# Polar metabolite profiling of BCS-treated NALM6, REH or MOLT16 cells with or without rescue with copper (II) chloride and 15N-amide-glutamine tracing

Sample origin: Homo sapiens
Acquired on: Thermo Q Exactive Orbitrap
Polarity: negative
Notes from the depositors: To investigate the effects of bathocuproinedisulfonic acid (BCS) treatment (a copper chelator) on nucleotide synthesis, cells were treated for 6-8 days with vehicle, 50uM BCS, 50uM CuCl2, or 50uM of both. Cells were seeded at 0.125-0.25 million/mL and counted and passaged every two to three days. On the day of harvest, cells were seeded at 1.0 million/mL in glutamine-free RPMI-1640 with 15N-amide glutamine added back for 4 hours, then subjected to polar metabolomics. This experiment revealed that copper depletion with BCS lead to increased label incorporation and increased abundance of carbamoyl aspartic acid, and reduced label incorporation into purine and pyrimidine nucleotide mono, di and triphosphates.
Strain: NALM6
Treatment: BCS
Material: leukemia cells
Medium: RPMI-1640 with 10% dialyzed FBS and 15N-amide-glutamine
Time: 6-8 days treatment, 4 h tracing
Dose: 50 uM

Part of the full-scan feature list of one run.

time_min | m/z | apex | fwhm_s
2.56 | 147.058 | 1.2e5 | 37
2.58 | 383.977 | 1.4e5 | 13
2.59 | 178.985 | 2.0e5 | 28
2.61 | 192.068 | 2.7e5 | 21
2.61 | 148.990 | 1.2e5 | 12
2.66 | 135.032 | 6.5e5 | 52
2.69 | 261.937 | 6.4e5 | 16
2.69 | 364.062 | 2.5e5 | 22
2.71 | 126.013 | 6.5e5 | 16
2.71 | 91.022 | 4.0e5 | 146
2.71 | 128.010 | 2.2e5 | 15
2.73 | 310.003 | 3.6e5 | 15
2.74 | 413.943 | 2.7e5 | 19
2.74 | 179.057 | 1.5e5 | 42
2.76 | 170.010 | 3.0e5 | 19
2.76 | 101.061 | 2.7e5 | 37
2.76 | 179.001 | 2.3e5 | 30
2.76 | 151.007 | 1.5e5 | 61
2.76 | 148.989 | 1.2e5 | 13
2.76 | 173.003 | 1.2e5 | 16
2.78 | 447.975 | 1.0e6 | 54
2.79 | 143.073 | 1.5e5 | 60
2.81 | 111.058 | 2.1e5 | 15
2.81 | 122.026 | 1.9e5 | 55
2.81 | 105.047 | 1.8e5 | 51
2.81 | 82.041 | 1.8e5 | 69
2.81 | 130.043 | 1.7e5 | 6
2.81 | 145.053 | 1.3e5 | 12
2.81 | 100.986 | 1.3e5 | 92
2.81 | 178.930 | 1.3e5 | 16
2.84 | 147.022 | 1.5e6 | 90
2.84 | 259.533 | 1.2e6 | 34
2.84 | 448.966 | 5.2e5 | 49
2.84 | 407.002 | 3.7e5 | 25
2.84 | 425.004 | 1.6e5 | 6
2.84 | 200.003 | 1.2e5 | 28
2.86 | 150.003 | 1.8e6 | 84
2.86 | 149.999 | 1.4e6 | 90
2.86 | 161.991 | 9.7e5 | 84
2.86 | 150.991 | 8.7e5 | 86
2.86 | 172.959 | 2.6e5 | 6
2.86 | 144.032 | 1.6e5 | 31
2.89 | 519.070 | 2.6e5 | 30
2.89 | 190.056 | 2.1e5 | 22
2.89 | 100.041 | 1.3e5 | 28
2.89 | 84.009 | 1.3e5 | 43
2.91 | 180.989 | 1.5e6 | 99
2.91 | 339.030 | 4.4e5 | 18
2.91 | 166.986 | 1.6e5 | 64
2.94 | 149.002 | 1.7e5 | 30
2.94 | 178.986 | 1.7e5 | 6
2.96 | 121.031 | 1.5e6 | 24
2.96 | 260.029 | 3.6e5 | 31
2.96 | 199.992 | 1.2e5 | 27
2.98 | 353.050 | 3.6e5 | 15
2.99 | 366.970 | 1.4e6 | 19
2.99 | 533.993 | 4.4e5 | 16
3.01 | 368.966 | 1.4e5 | 15
3.06 | 132.058 | 7.1e5 | 6
3.06 | 171.069 | 3.9e5 | 6
3.06 | 145.053 | 3.3e5 | 6
3.06 | 130.043 | 3.2e5 | 6
3.06 | 120.058 | 3.1e5 | 6
3.06 | 148.053 | 2.8e5 | 6
3.06 | 364.988 | 2.2e5 | 14
3.06 | 178.985 | 1.9e5 | 25
3.06 | 134.038 | 1.7e5 | 4
3.06 | 131.037 | 1.6e5 | 13
3.06 | 399.943 | 1.4e5 | 16
3.06 | 139.025 | 1.3e5 | 74
3.06 | 197.997 | 1.2e5 | 12
3.08 | 521.993 | 1.2e5 | 19
3.09 | 224.979 | 3.3e5 | 51
3.09 | 442.933 | 2.4e5 | 33
3.09 | 122.004 | 1.7e5 | 77
3.11 | 397.947 | 9.4e5 | 28
3.13 | 490.882 | 7.0e5 | 33
3.14 | 166.056 | 3.8e5 | 132
3.14 | 202.037 | 2.4e5 | 16
3.14 | 213.983 | 2.0e5 | 102
3.14 | 340.014 | 1.5e5 | 16
3.14 | 198.955 | 1.2e5 | 51
3.19 | 223.986 | 6.3e5 | 64
3.19 | 564.003 | 2.7e5 | 12
3.19 | 379.992 | 1.5e5 | 24
3.19 | 492.877 | 1.5e5 | 35
3.19 | 491.884 | 1.4e5 | 35
3.21 | 287.998 | 2.0e5 | 25
3.21 | 133.996 | 1.4e5 | 61
3.26 | 480.892 | 1.4e5 | 20
3.26 | 461.908 | 5.9e5 | 31
3.26 | 392.986 | 2.5e5 | 37
3.26 | 179.002 | 2.2e5 | 9
3.26 | 204.977 | 1.7e5 | 18
3.26 | 149.002 | 1.3e5 | 7
3.26 | 458.944 | 1.3e5 | 14
3.29 | 290.980 | 7.9e5 | 28
3.29 | 186.005 | 5.8e5 | 15
3.29 | 321.966 | 2.8e5 | 18
3.29 | 364.987 | 1.6e5 | 10
